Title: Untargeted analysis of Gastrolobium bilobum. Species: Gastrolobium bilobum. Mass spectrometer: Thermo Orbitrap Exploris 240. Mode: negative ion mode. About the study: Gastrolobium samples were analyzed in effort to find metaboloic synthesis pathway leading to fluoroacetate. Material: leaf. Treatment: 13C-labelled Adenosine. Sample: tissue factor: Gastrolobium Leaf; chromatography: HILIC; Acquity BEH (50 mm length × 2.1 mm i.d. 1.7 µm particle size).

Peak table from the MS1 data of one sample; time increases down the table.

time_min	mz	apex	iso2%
0.23	430.1719	1.3e5	-
0.23	171.8315	8.2e4	-
0.23	345.1193	7.4e4	-
0.23	196.8533	6.1e4	-
0.23	182.0095	5.7e4	-
0.23	194.8557	4.7e4	-
0.24	347.0257	4.5e5	-
0.24	272.9345	2.4e5	-
0.24	359.0986	2.0e5	-
0.24	99.0088	1.8e5	-
0.24	231.9921	1.4e5	-
0.24	251.1268	1.4e5	-
0.24	85.0295	1.1e5	-
0.24	111.0087	1.1e5	-
0.24	397.2255	8.7e4	-
0.24	503.2497	7.8e4	-
0.24	301.9371	6.3e4	-
0.24	501.1977	5.6e4	-
0.24	336.9990	6.1e5	-
0.24	305.1718	3.7e5	-
0.24	451.1610	2.8e5	-
0.24	383.0026	1.8e5	-
0.24	327.1810	1.6e5	-
0.24	342.1013	1.6e5	-
0.24	310.1638	1.5e5	-
0.24	416.1922	1.4e5	-
0.24	169.8340	1.3e5	-
0.24	68.0016	1.1e5	-
0.24	477.1770	1.1e5	-
0.24	278.1532	9.0e4	-
0.24	235.0977	7.3e4	-
0.24	371.0992	6.9e4	-
0.24	318.9396	6.2e4	-
0.24	501.2343	6.0e4	-
0.24	280.1499	5.5e4	-
0.24	313.1655	2.2e5	-
0.24	303.1603	1.6e5	-
0.24	159.1026	1.2e5	-
0.24	513.2165	9.3e4	-
0.24	167.0021	6.1e4	-
0.24	237.0017	4.8e4	-
0.24	254.1763	2.7e5	-
0.24	257.8192	2.1e5	-
0.24	255.8221	2.0e5	-
0.24	253.1082	1.2e5	-
0.24	345.0831	1.2e5	-
0.24	353.2157	1.1e5	-
0.24	167.8367	1.1e5	-
0.24	259.8162	7.8e4	-
0.24	237.1111	7.4e4	-
0.24	153.8686	6.5e4	-
0.24	485.1848	6.4e4	-
0.24	196.0250	5.9e4	-
0.24	224.8270	5.0e4	-
0.25	197.8079	4.8e5	-
0.25	126.9051	4.3e5	-
0.25	300.9215	3.9e5	-
0.25	291.1561	3.9e5	-
0.25	503.2134	1.4e5	-
0.25	499.2008	1.1e5	-
0.25	213.0769	1.1e5	-
0.25	432.2791	6.7e4	-
0.25	385.2596	5.1e4	-
0.25	195.8109	4.2e5	-
0.25	224.8035	2.4e5	-
0.25	345.1919	2.3e5	-
0.25	517.2291	2.2e5	-
0.25	330.0414	2.0e5	-
0.25	199.8051	2.0e5	-
0.25	226.8013	1.8e5	-
0.25	241.1062	1.6e5	-
0.25	273.0436	1.5e5	-
0.25	314.0466	1.0e5	-
0.25	386.2296	1.0e5	-
0.25	286.0514	9.7e4	-
0.25	290.0884	8.7e4	-
0.25	410.1620	7.5e4	-
0.25	309.1712	7.4e4	-
0.25	335.1499	7.1e4	-
0.25	371.2438	6.7e4	-
0.25	328.0620	6.3e4	-
0.25	127.0766	5.4e4	-
0.25	329.2331	4.4e5	-
0.25	297.1703	3.0e5	-
0.25	273.1709	3.0e5	-
0.25	443.1380	2.4e5	-
0.25	582.2500	2.1e5	-
0.25	127.1129	1.9e5	-
0.25	470.0747	1.9e5	-
0.25	365.1951	1.8e5	-
0.25	272.9990	1.8e5	-
0.25	506.0514	1.4e5	-
0.25	357.2282	8.8e4	-
0.25	207.0664	7.8e4	-
0.25	258.0958	6.2e4	-
0.25	417.2115	5.7e4	-
0.25	145.0870	5.7e4	-
0.25	457.2055	5.1e5	-
0.25	687.4321	2.5e5	-
0.25	468.0771	2.4e5	-
